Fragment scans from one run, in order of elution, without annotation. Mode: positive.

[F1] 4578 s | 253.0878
mz,intensity
59.0550,13
137.0926,6
138.0504,10
151.0752,7
168.9843,11
192.9908,59
194.9985,32
196.1395,21
207.1074,7
210.1917,6
210.9653,100
217.1377,10
235.1273,75
236.1916,14

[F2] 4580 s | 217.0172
mz,intensity
113.9854,8
115.1087,12
147.1550,5
155.0826,37
157.0317,100
158.0034,12
161.1596,6
173.0842,45
175.0743,11
175.9822,9
189.0737,6
198.0816,15
199.0736,66
200.2550,8

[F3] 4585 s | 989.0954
mz,intensity
577.6174,11
603.5610,11
605.7444,10
661.7347,10
687.7921,18
689.7833,40
715.8198,9
841.6703,6
928.8302,7
929.7356,10
960.5311,6
970.9788,34
971.9234,24
989.0970,100

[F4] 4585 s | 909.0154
mz,intensity
95.0860,3
146.9819,5
184.0732,100
283.0185,7
398.9959,4
400.0023,3
400.9973,9
605.5474,7
607.5595,7
625.5151,4
627.5343,6
674.9467,12
764.8421,3
850.9643,5

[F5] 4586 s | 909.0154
mz,intensity
607.6594,14
625.5532,13
626.7164,11
627.6110,12
635.7905,8
649.7310,9
663.7797,6
824.0121,6
824.8482,9
848.8743,6
849.7347,19
851.0355,100
890.7785,13
891.8007,25

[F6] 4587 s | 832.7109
mz,intensity
183.9998,100
355.1034,9
448.3630,3
561.6108,5
576.8413,3
649.8077,4
691.7667,3
747.6949,5
772.1138,4
772.8006,5
773.6531,16
796.6395,5
814.7781,26
815.8424,12

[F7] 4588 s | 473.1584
mz,intensity
100.1203,4
103.0749,10
116.9675,8
195.0360,100
207.0071,3
209.0806,4
237.0827,71
253.1413,4
266.2350,3
268.0199,3
342.2829,3
348.9967,3
361.1567,31
417.2192,100

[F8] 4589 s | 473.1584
mz,intensity
195.0436,8
237.0188,100
341.3163,3
385.2173,4
388.2780,3
399.3064,4
413.1871,9
415.2398,7
417.2090,66
429.3329,4
437.4031,3
454.4693,8
455.3474,19
456.2439,9

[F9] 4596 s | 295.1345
mz,intensity
123.1333,6
137.0779,6
179.0746,8
221.2391,5
235.2002,24
236.1116,5
237.1772,29
239.2502,6
249.2602,7
253.1306,11
259.2130,7
267.3102,7
277.2246,100
278.2607,18

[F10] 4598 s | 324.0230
mz,intensity
179.0562,16
239.0810,12
263.1811,19
264.0061,79
265.0263,60
266.1467,24
267.2639,13
278.1991,12
280.2056,15
282.0666,21
288.2239,17
305.1917,83
306.2074,100
307.1934,40

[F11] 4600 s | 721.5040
mz,intensity
94.8857,2
184.0733,100
185.0767,8
202.9296,2
383.9813,2
432.3079,2
457.9841,2
474.1426,2
513.0363,2
685.7737,2

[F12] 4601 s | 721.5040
mz,intensity
184.1269,42
577.2913,14
597.6545,22
633.3977,14
636.5475,25
647.5312,16
661.6668,48
663.0859,30
679.6399,15
685.7708,15
702.8207,40
703.7295,100
704.7013,40
712.8607,21

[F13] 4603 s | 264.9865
mz,intensity
95.0852,3
97.1009,3
109.1011,3
135.1168,3
149.1326,2
221.9928,16
222.9768,100
223.9784,39
224.9790,9
241.9878,4
247.2422,10
247.9716,6
251.9835,3
264.9867,72

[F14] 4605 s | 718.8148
mz,intensity
184.0732,39
577.5170,3
718.8151,100

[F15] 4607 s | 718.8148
mz,intensity
183.9660,52
463.3093,7
577.6093,100
578.5432,8
593.6036,7
657.5665,9
658.5616,14
659.5428,8
660.5065,7
675.3607,7
683.5331,11
700.6971,54
701.6196,40
702.6629,8

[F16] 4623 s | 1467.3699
mz,intensity
517.8000,31
597.5236,20
877.5795,35
891.4360,29
953.8851,46
1212.9042,22
1213.7057,21
1241.4584,45
1315.1093,28
1383.2218,20
1408.2346,100
1414.4653,22
1449.2852,25
1458.2844,39

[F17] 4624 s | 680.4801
mz,intensity
568.4530,8
592.3833,8
595.1404,15
596.3951,10
606.4133,8
607.3786,7
620.5648,27
621.5213,8
622.4093,11
623.2878,11
624.5314,40
645.4368,9
662.5623,100
663.5223,50

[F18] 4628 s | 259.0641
mz,intensity
147.0767,7
156.9667,24
174.0930,10
185.1546,9
198.2422,10
199.1136,38
201.1761,12
215.1580,15
216.0877,9
217.0226,100
231.2603,17
240.1241,10
241.1167,82
242.1519,27

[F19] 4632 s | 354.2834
mz,intensity
102.9961,100
175.0114,52
183.1249,3
222.2315,3
267.0862,3
269.9903,4
294.2154,7
295.1304,4
296.2543,4
297.1117,4
318.2283,2
319.1975,3
336.2796,28
337.2543,34

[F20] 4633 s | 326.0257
mz,intensity
222.9938,4
223.9782,7
224.9790,34
248.9734,2
265.0051,2
266.0058,44
266.9895,100

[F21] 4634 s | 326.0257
mz,intensity
193.1310,7
253.1730,5
263.2643,5
265.1935,13
266.0082,100
267.0002,27
268.2204,10
284.1688,5
289.2973,8
290.2309,7
298.2271,6
307.2570,34
308.2438,51
309.2652,16

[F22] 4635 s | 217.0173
mz,intensity
115.0062,8
129.0125,8
132.9992,4
155.0876,49
157.0225,100
158.0255,6
161.1656,8
171.0836,6
173.0451,40
174.1573,4
175.0829,17
175.9691,5
189.0761,4
199.1356,39

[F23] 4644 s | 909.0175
mz,intensity
607.6951,15
625.6082,10
626.6985,6
627.6326,12
649.6800,10
715.0781,5
823.8506,14
824.6899,13
848.6243,10
849.7906,30
851.0303,100
890.8971,17
891.8506,15
909.0149,67

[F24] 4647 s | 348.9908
mz,intensity
261.2216,10
273.0613,7
287.2964,8
289.2215,26
290.2336,7
291.2270,14
305.3184,11
307.1604,8
313.3307,8
321.1903,8
330.2883,10
331.2655,100
332.2537,12
340.3055,6

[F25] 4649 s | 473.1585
mz,intensity
195.0446,8
237.0693,100
385.3307,4
387.9137,4
389.0299,3
399.3951,3
413.1910,11
414.2104,4
415.2074,11
417.2798,74
437.3837,4
454.4723,9
455.4225,34
456.4500,8

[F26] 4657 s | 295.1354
mz,intensity
123.0706,7
137.0072,6
177.0772,7
179.0046,15
217.1041,6
221.1790,7
235.1689,27
237.1190,33
239.1599,6
249.2917,6
253.2407,7
259.2248,10
277.1804,100
278.1256,15

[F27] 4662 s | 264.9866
mz,intensity
97.1008,2
135.1168,2
221.9926,11
222.9767,100
223.9782,29
224.9789,4
241.9871,2
247.2421,7
247.9720,4
264.9868,73

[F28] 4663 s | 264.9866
mz,intensity
95.1130,7
109.1348,7
137.0674,6
149.0770,8
151.0478,7
163.0557,7
165.1772,7
177.2299,6
205.1948,10
207.0477,7
223.1367,6
237.2289,5
246.2492,10
247.2163,100

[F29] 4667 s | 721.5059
mz,intensity
184.0359,41
533.5240,16
566.7155,67
567.7670,100
576.7307,26
597.6808,25
632.8981,26
633.7522,20
661.5084,81
662.5868,27
663.4595,42
702.7872,32
703.6790,97
704.7141,47

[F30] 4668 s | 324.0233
mz,intensity
179.0272,3
222.9768,17
238.9998,3
264.0034,47
264.9872,100

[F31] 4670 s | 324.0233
mz,intensity
179.1313,13
180.0496,11
210.0780,10
235.1441,15
261.2218,10
263.2053,19
264.0417,72
264.9948,59
266.0284,11
281.0600,9
282.1706,15
305.3046,59
306.2536,100
307.2699,33

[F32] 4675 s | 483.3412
mz,intensity
301.3079,12
329.2470,33
343.2480,20
353.2733,14
401.1070,26
409.2973,14
423.2335,50
424.2487,14
425.2518,40
447.4195,13
464.5020,24
465.4346,100
466.5010,29
475.1228,25

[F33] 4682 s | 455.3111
mz,intensity
267.0952,10
315.2950,15
323.2308,19
359.1391,15
367.3478,12
370.1920,11
371.1865,16
373.1452,24
381.2850,20
395.3873,31
397.2921,29
419.3350,12
437.3806,100
438.4569,18

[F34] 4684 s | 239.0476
mz,intensity
116.9680,64
117.9713,26
138.0005,69
138.9847,5
156.0113,5
162.0006,29
179.0270,70
180.0113,5
180.9950,41
182.1541,15
195.0362,44
196.0396,100
196.1694,4
197.0407,50

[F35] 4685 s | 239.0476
mz,intensity
133.0161,6
178.1076,3
178.9666,100
179.8331,3
181.0508,6
182.1897,6
193.1400,3
194.9907,23
196.0118,62
197.0175,41
203.0424,4
220.2348,3
221.1651,34
222.1487,11

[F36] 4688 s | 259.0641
mz,intensity
156.9030,42
177.0894,15
185.1668,17
199.1764,33
201.1368,26
213.1864,13
215.0570,12
216.1214,15
217.0712,100
231.2094,12
240.2556,20
241.1505,96
242.1112,26
259.0602,16

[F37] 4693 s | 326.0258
mz,intensity
222.9940,4
223.9784,8
224.9791,33
265.0048,3
266.0060,43
266.9896,100

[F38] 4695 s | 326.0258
mz,intensity
181.0990,5
193.0888,4
233.2704,5
238.2070,5
265.1102,13
266.0060,100
267.0191,36
268.1967,10
279.1791,5
283.9952,11
291.2885,4
307.3051,20
308.2597,40
309.2736,12

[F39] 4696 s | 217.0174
mz,intensity
59.0570,11
110.9803,4
115.0259,6
154.9997,34
157.0878,100
157.9673,9
159.1928,5
160.9099,7
173.0049,36
175.0806,7
175.9599,9
182.0438,3
198.1852,4
199.0420,51

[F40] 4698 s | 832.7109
mz,intensity
183.9959,100
300.2750,43
355.0154,4
577.0676,8
649.5983,4
747.4677,14
770.9450,4
772.7422,7
773.6195,19
774.5469,5
775.2321,7
797.7684,4
814.6700,16
815.6848,11

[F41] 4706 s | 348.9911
mz,intensity
189.0616,6
267.0181,14
289.0905,31
291.1718,11
305.2158,6
306.2617,6
307.1310,7
308.0936,5
313.3086,9
321.2832,10
330.3142,12
331.2251,100
332.2755,11
340.3748,9

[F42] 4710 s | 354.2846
mz,intensity
102.9997,100
175.0448,51
182.0396,2
269.9878,4
293.2385,2
294.0922,10
295.1703,4
296.1466,5
297.1953,3
311.1282,2
312.1801,3
319.3199,2
336.3217,25
337.2368,34

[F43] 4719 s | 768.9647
mz,intensity
183.9485,9
341.3648,4
509.4149,5
523.5604,13
585.5479,3
627.6683,75
628.6321,28
686.4647,4
709.4932,89
710.8982,100
725.7364,14
726.6724,4
750.7543,16
751.6921,15

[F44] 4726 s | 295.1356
mz,intensity
123.0624,6
137.0917,5
177.1411,6
179.0688,15
207.1052,6
221.2658,7
235.1337,30
237.1201,28
249.1804,9
251.1643,6
259.3133,6
276.2837,10
277.2187,100
278.2564,12

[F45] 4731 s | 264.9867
mz,intensity
95.0853,2
221.9929,10
222.9769,100
223.9784,22
224.9792,3
247.2422,6
247.9724,3
264.9869,76

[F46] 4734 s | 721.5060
mz,intensity
184.0603,31
580.6749,14
597.7125,14
637.3097,33
639.2316,16
661.3978,81
662.5260,21
663.5713,36
664.2868,20
677.0663,13
685.5302,33
703.0746,37
703.7598,100
704.6614,20

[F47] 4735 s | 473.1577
mz,intensity
103.0756,7
104.9919,6
116.9681,7
195.0360,96
237.0831,66
267.1237,5
296.9424,7
320.9695,5
325.1636,5
341.1594,4
361.1565,39
378.9956,4
399.2002,5
417.2194,100

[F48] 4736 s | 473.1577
mz,intensity
195.0515,8
237.0597,100
325.2473,5
385.3446,7
388.0399,8
391.0234,5
413.0489,18
415.1595,13
416.0851,6
417.2544,80
430.9872,5
437.3196,6
455.3912,39
456.4158,7

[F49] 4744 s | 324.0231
mz,intensity
179.0269,3
222.9768,17
239.0002,3
264.0034,45
264.9872,100

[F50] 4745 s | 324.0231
mz,intensity
178.9664,23
179.9523,23
239.0449,14
262.3026,10
263.1840,23
264.0061,83
265.0431,71
266.0318,31
281.1093,13
282.1271,19
287.3236,10
305.2292,65
306.2575,100
307.2256,28

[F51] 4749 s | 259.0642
mz,intensity
111.1442,9
151.1716,14
157.0872,41
177.0044,22
199.1571,46
203.1568,24
213.1753,17
215.1812,18
216.1315,13
217.0435,100
218.1357,10
223.1508,9
241.3000,60
242.1236,43

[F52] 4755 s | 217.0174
mz,intensity
111.1101,7
114.9782,7
129.0135,7
134.9813,3
155.0247,45
155.9226,5
157.0543,100
158.0131,7
159.0718,4
161.1063,5
173.0876,73
175.1227,9
175.9642,13
199.1308,59

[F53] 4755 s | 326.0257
mz,intensity
98.9840,9
141.9963,2
153.0704,2
163.0343,2
183.0230,3
197.0785,3
223.9948,32
224.9791,57
233.0360,4
249.9745,15
266.0056,12
266.9865,100
267.0105,26
267.9936,8

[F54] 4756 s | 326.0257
mz,intensity
133.0835,5
182.9933,5
197.0241,9
245.0724,9
250.9707,27
253.1707,8
266.1912,6
267.0344,100
268.0444,6
269.1545,7
284.9975,9
308.3311,8
309.2180,29
310.2343,6

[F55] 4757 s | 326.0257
mz,intensity
193.1142,3
238.1240,3
241.0688,3
244.0880,4
251.1455,5
264.9193,10
266.0307,100
267.0521,36
268.1407,4
284.1620,6
290.2834,8
307.2823,27
308.2401,37
309.2644,16

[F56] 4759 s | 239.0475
mz,intensity
116.9680,95
117.9714,38
138.0006,85
138.9845,7
156.0113,8
162.0006,35
179.0271,63
180.0118,7
180.9951,51
182.1541,19
195.0363,44
196.0397,100
197.0410,59
222.1857,7

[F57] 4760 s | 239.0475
mz,intensity
133.0966,4
177.1938,4
178.1320,4
179.0181,100
179.8793,4
181.1970,5
182.2094,12
193.1385,5
195.0545,23
196.0736,42
197.0322,42
203.2361,5
221.1816,40
222.2586,12

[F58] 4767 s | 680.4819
mz,intensity
595.3401,27
596.1946,12
598.2086,13
606.3698,9
620.4573,28
621.7388,26
622.7606,36
623.5563,16
624.5346,25
638.1638,11
639.3445,10
661.9446,25
662.6851,100
663.5344,70

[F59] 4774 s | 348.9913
mz,intensity
104.9920,68
109.1015,46
116.9680,43
137.9999,49
139.0717,36
167.1688,34
179.0269,41
184.9866,100
198.9720,31
207.9636,37
208.0083,32
264.7823,43
288.9826,91
310.2188,36

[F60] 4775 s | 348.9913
mz,intensity
178.9901,9
233.1869,8
235.1325,6
251.1895,10
261.2191,7
267.0049,17
288.1756,6
289.1571,31
291.0249,18
303.2500,9
305.3051,8
313.2624,10
331.2408,100
332.2888,10

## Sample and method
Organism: Homo sapiens
Instrument: LTQ Orbitrap Velos
Sample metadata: treatment: mock infection; material: Calu-3 2B4 cells; method: lipidomics, positive mode; time: 7 hours
Dataset: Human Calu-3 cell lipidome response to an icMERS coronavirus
